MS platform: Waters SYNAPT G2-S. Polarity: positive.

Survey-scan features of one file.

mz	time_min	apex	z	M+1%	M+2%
947.252	4.11	5.4e2	-	-	-
1169.328	4.11	3.9e2	-	-	-
874.257	4.11	8.8e2	-	-	-
762.204	4.11	6.3e2	1	31	-
538.153	4.11	6.2e2	-	-	-
1170.313	4.11	6.2e2	1	101	-
875.253	4.14	8.9e2	-	-	-
710.191	4.14	4.7e2	1	41	-
1170.325	4.15	5.8e2	-	-	-
950.263	4.15	6.3e2	-	-	-
1095.297	4.15	8.3e2	-	-	-
288.210	4.16	6.6e2	-	-	-
983.265	4.16	5.9e2	1	91	-
253.026	4.16	5.2e2	-	-	-
230.242	4.16	3.9e2	-	-	-
1096.311	4.17	5.5e2	-	-	-
252.031	4.18	5.2e2	-	-	-
113.003	4.18	5.0e2	-	-	-
104.999	4.18	4.8e2	-	-	-
1132.277	4.18	4.4e2	-	-	-
1131.290	4.18	6.9e2	-	-	-
1054.261	4.18	7.9e2	-	-	-
876.247	4.18	5.7e2	-	-	-
983.238	4.18	5.4e2	-	-	-
1022.298	4.18	4.4e2	-	-	-
1098.296	4.19	7.0e2	-	-	-
949.247	4.19	4.2e2	-	-	-
355.062	4.19	3.8e2	-	-	-
538.145	4.19	3.8e2	-	-	-
1169.316	4.20	6.6e2	-	-	-
487.499	4.20	3.9e2	-	-	-
1130.300	4.20	6.7e2	-	-	-
1098.310	4.22	4.7e2	-	-	-
800.240	4.22	4.6e2	-	-	-
237.022	4.22	4.2e2	-	-	-
1130.273	4.23	4.6e2	-	-	-
263.102	4.23	4.4e2	-	-	-
237.051	4.23	4.0e2	-	-	-
981.245	4.28	8.0e2	-	-	-
1128.300	4.28	7.6e2	1	78	-
237.019	4.31	5.0e2	-	-	-
949.275	4.31	5.8e2	-	-	-
1099.288	4.31	4.3e2	-	-	-
1026.281	4.31	3.7e2	-	-	-
801.228	4.32	5.8e2	-	-	-
984.252	4.32	5.5e2	-	-	-
487.496	4.32	4.6e2	-	-	-
875.255	4.32	5.2e2	-	-	-
1171.323	4.33	6.8e2	-	-	-
253.028	4.33	6.1e2	-	-	-
751.215	4.33	4.3e2	-	-	-
538.152	4.34	5.4e2	-	-	-
984.242	4.34	4.4e2	-	-	-
800.239	4.34	6.3e2	-	-	-
459.468	4.34	5.8e2	-	-	-
876.248	4.35	6.4e2	-	-	-
447.118	4.35	5.7e2	1	26	-
1132.288	4.35	4.9e2	-	-	-
1095.308	4.36	8.4e2	-	-	-
612.179	4.36	7.7e2	-	-	-
308.987	4.36	5.5e2	-	-	-
1024.276	4.36	6.0e2	-	-	-
1099.300	4.36	4.0e2	-	-	-
1172.311	4.37	5.0e2	-	-	-
1132.298	4.37	4.9e2	1	46	-
133.029	4.37	5.2e2	-	-	-
1171.334	4.37	4.5e2	-	-	-
762.211	4.37	4.3e2	-	-	-
1025.291	4.37	4.3e2	-	-	-
910.235	4.38	6.5e2	-	-	-
836.211	4.38	3.9e2	1	63	-
112.894	4.38	3.6e2	-	-	-
1057.261	4.38	4.5e2	-	-	-
1170.329	4.40	4.9e2	-	-	-
908.226	4.41	5.8e2	-	-	-
538.149	4.41	4.8e2	-	-	-
346.172	4.41	7.3e2	-	-	-
1128.290	4.42	8.9e2	-	-	-
71.048	4.42	4.8e2	-	-	-
217.046	4.42	4.8e2	-	-	-
361.089	4.42	3.7e2	-	-	-
984.254	4.43	5.7e2	1	52	-
1169.329	4.43	4.8e2	-	-	-
1132.280	4.43	3.8e2	-	-	-
909.254	4.44	3.9e2	-	-	-
538.158	4.52	5.9e2	-	-	-
876.236	4.52	4.8e2	-	-	-
1098.297	4.53	7.0e2	-	-	-
252.031	4.53	5.5e2	-	-	-
515.530	4.54	5.9e2	-	-	-
115.019	4.54	5.7e2	-	-	-
237.053	4.55	7.3e2	-	-	-
1098.308	4.55	5.3e2	-	-	-
411.103	4.56	4.9e2	-	-	-
951.259	4.56	4.1e2	-	-	-
1130.305	4.57	5.0e2	-	-	-
802.229	4.57	3.9e2	-	-	-
258.272	4.57	3.6e2	-	-	-
538.152	4.57	6.9e2	-	-	-
951.271	4.57	4.9e2	-	-	-
